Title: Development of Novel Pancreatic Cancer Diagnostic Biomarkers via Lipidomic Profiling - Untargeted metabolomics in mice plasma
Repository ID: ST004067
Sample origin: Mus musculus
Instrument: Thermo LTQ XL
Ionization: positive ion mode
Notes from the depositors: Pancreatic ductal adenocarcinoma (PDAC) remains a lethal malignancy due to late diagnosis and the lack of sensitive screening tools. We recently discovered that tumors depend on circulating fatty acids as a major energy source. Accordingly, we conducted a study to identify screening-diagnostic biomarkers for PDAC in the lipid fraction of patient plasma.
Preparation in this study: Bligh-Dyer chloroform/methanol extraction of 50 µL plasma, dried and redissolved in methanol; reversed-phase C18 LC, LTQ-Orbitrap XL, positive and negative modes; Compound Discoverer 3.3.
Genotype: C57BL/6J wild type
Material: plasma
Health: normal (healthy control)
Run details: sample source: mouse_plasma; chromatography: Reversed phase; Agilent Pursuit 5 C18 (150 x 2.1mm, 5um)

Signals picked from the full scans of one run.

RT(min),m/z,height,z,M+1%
3.66,522.343,8.8e5,-,-
3.68,228.231,1.6e6,-,-
3.72,568.336,4.1e6,1,31
3.72,316.320,2.0e6,-,-
3.73,566.319,7.7e5,-,-
3.75,544.337,7.9e6,1,31
3.77,200.200,1.1e6,-,-
3.80,520.337,2.8e7,1,28
3.80,61.064,7.9e6,-,-
3.80,542.318,2.2e6,1,28
3.88,214.252,1.4e6,-,-
3.89,255.242,9.2e6,1,15
3.91,301.139,1.4e6,-,-
3.92,104.106,9.3e5,-,-
3.93,546.353,2.3e6,-,-
3.94,522.352,5.9e6,1,28
3.98,496.337,4.1e7,1,26
3.98,518.319,2.7e6,1,30
3.98,991.669,8.0e5,-,-
4.03,337.272,1.1e6,-,-
4.03,355.282,1.0e6,-,-
4.03,377.264,8.4e5,-,-
4.05,280.262,1.5e6,-,-
4.07,522.352,1.7e7,-,-
4.07,242.246,1.0e6,-,-
4.07,524.359,8.5e5,-,-
4.10,523.355,4.8e6,-,-
4.10,544.335,1.9e6,-,-
4.10,104.106,1.2e6,-,-
4.11,318.314,2.0e6,-,-
4.14,230.247,8.6e6,1,15
4.14,269.257,4.3e6,-,-
4.15,316.319,2.2e6,-,-
4.18,256.262,2.3e7,1,16
4.18,325.309,5.7e6,-,-
4.27,283.262,2.1e6,-,-
4.27,282.278,4.0e7,1,19
4.27,304.260,8.6e6,-,-
4.27,365.301,4.4e6,-,-
4.28,270.278,2.6e6,-,-
4.29,228.231,3.2e7,1,15
4.30,339.288,2.3e6,-,-
4.31,379.280,2.3e6,-,-
4.31,301.140,2.2e6,-,-
4.32,524.369,4.0e6,-,-
4.37,283.273,7.6e7,1,19
4.37,240.267,4.5e6,-,-
4.38,337.281,2.4e7,1,20
4.38,651.573,2.0e6,-,-
4.39,518.319,2.2e6,-,-
4.41,546.351,7.0e6,1,27
4.43,79.075,1.1e6,-,-
4.44,524.369,2.1e7,1,29
4.48,298.309,5.4e6,-,-
4.53,242.247,5.9e6,-,-
4.54,228.195,4.8e6,-,-
4.54,270.278,1.4e7,1,18
4.59,297.288,7.8e6,-,-
4.62,371.100,7.3e6,-,-
4.62,546.350,2.9e6,-,-
4.63,351.296,3.4e6,-,-
4.64,413.264,2.0e7,1,24
4.64,306.275,5.6e6,-,-
4.64,332.293,2.9e6,-,-
4.65,284.293,1.6e7,1,17
4.65,391.283,2.8e7,1,27
4.65,149.023,3.9e6,-,-
4.65,279.158,3.8e6,-,-
4.69,473.315,6.2e6,-,-
4.70,310.309,5.8e6,-,-
4.70,393.296,5.1e6,-,-
4.71,371.314,1.1e7,1,25
4.73,358.308,2.6e6,-,-
4.73,259.189,2.1e6,-,-
4.74,312.325,4.4e6,-,-
4.77,298.309,2.2e6,-,-
4.77,256.262,7.3e7,1,18
4.84,377.297,1.6e6,-,-
4.85,311.304,8.0e7,1,22
4.85,268.299,4.4e6,-,-
4.85,621.601,2.5e6,-,-
4.86,365.312,1.1e7,1,22
4.86,381.286,2.2e6,-,-
4.90,281.171,8.0e5,-,-
4.90,244.262,7.7e5,-,-
4.93,419.305,1.3e6,-,-
4.94,271.281,1.2e6,-,-
4.95,282.278,9.6e5,-,-
4.96,326.340,9.0e6,1,21
4.98,462.144,1.4e6,-,-
4.99,280.262,1.3e6,-,-
5.00,445.117,1.7e6,-,-
5.00,104.106,1.2e6,-,-
5.01,179.063,3.2e6,-,-
5.03,270.278,7.7e6,1,17
5.03,282.278,8.3e5,-,-
5.04,298.309,2.1e7,1,20
5.04,320.291,9.7e5,-,-
5.07,312.325,1.9e6,-,-
5.07,340.356,8.3e5,-,-
5.08,505.343,1.2e6,-,-
5.11,301.139,1.5e6,-,-
5.12,407.384,7.6e6,1,21
5.16,457.339,5.5e6,1,27
5.16,360.322,4.5e6,-,-
5.16,98.984,2.9e6,-,-
5.16,211.108,1.7e6,-,-
5.17,435.358,4.8e7,1,26
5.17,338.340,3.3e7,1,23
5.17,323.233,4.7e6,-,-
5.17,869.709,2.0e6,-,-
5.24,366.321,2.9e6,-,-
5.25,340.356,7.8e6,1,24
5.28,284.293,8.7e7,1,19
5.28,279.158,2.5e6,-,-
5.28,391.283,2.3e6,-,-
5.30,421.323,5.4e6,-,-
5.30,149.022,1.7e6,-,-
5.31,405.328,2.5e6,-,-
5.32,259.189,1.8e6,-,-
5.35,298.309,2.6e6,-,-
5.35,339.336,1.0e6,-,-
5.37,400.340,1.9e6,-,-
5.37,301.140,1.9e6,-,-
5.49,242.283,5.1e6,-,-
5.53,127.147,9.4e5,-,-
5.54,308.293,2.1e6,-,-
5.55,425.360,5.0e7,1,29
5.55,313.236,1.8e6,-,-
5.58,448.345,4.6e6,-,-
5.60,281.210,4.2e6,-,-
5.60,682.631,2.5e6,1,48
5.60,427.367,2.0e6,-,-
5.60,341.267,9.8e5,-,-
5.62,447.342,1.6e7,-,-
5.62,463.317,3.8e6,-,-
5.62,155.069,1.1e6,-,-
5.67,326.340,9.8e5,-,-
5.80,322.309,8.2e5,-,-
5.85,258.278,4.5e7,1,18
5.85,442.352,6.0e6,1,23
5.85,301.140,2.7e6,-,-
5.85,259.206,1.4e6,-,-
5.85,391.283,9.3e5,-,-
5.85,312.325,1.6e6,-,-
5.88,157.083,6.1e5,-,-
5.89,259.189,1.4e6,-,-
5.89,701.556,8.6e5,-,-
5.89,260.285,5.9e5,-,-
5.90,281.171,1.3e6,-,-
5.90,149.023,1.2e6,-,-
5.98,79.075,6.7e5,-,-
5.98,195.035,4.6e5,-,-
6.03,780.551,4.4e5,-,-
6.09,256.262,4.4e5,-,-
6.11,756.550,1.4e6,1,39
6.11,368.350,7.1e5,-,-
6.16,806.568,4.5e5,-,-
6.20,424.449,9.6e5,-,-
6.30,782.566,1.6e6,1,47
6.30,757.553,6.4e5,-,-
6.31,663.450,7.3e6,1,43
6.31,104.106,1.2e6,-,-
6.31,685.432,9.5e5,-,-
6.31,354.371,6.0e5,-,-
6.33,145.904,6.0e5,-,-
6.33,703.571,2.9e6,1,42
6.37,379.352,8.8e6,1,21
6.38,806.565,2.3e6,1,50
6.42,145.891,3.1e5,-,-
6.43,256.262,2.6e5,-,-
6.50,782.566,2.2e6,1,45
6.51,195.035,1.8e5,-,-
6.52,804.547,2.2e5,-,-
6.52,185.091,1.8e5,-,-
6.55,808.581,2.6e5,-,-
6.64,760.571,3.2e5,-,-
6.78,185.092,2.5e5,-,-
6.79,145.896,2.2e5,-,-
6.80,209.050,2.9e5,-,-
6.80,780.547,2.7e5,-,-
6.80,115.277,2.6e5,-,-
6.90,452.480,1.1e6,1,32
6.90,149.022,3.0e5,-,-
6.91,281.171,3.3e5,-,-
6.93,784.581,1.9e6,1,44
6.95,369.349,1.3e7,1,28
6.95,758.565,3.4e6,1,46
6.95,810.596,4.0e5,-,-
6.98,782.566,5.8e5,-,-
6.99,115.276,7.0e5,-,-
6.99,145.896,5.7e5,-,-
7.00,301.139,9.9e5,-,-
7.02,149.022,6.1e5,-,-
7.03,259.202,8.2e5,-,-
7.03,391.282,5.0e5,-,-
7.04,281.171,4.9e5,-,-
7.05,272.293,1.3e6,-,-
7.05,279.158,7.7e5,-,-
7.05,259.281,5.9e5,-,-
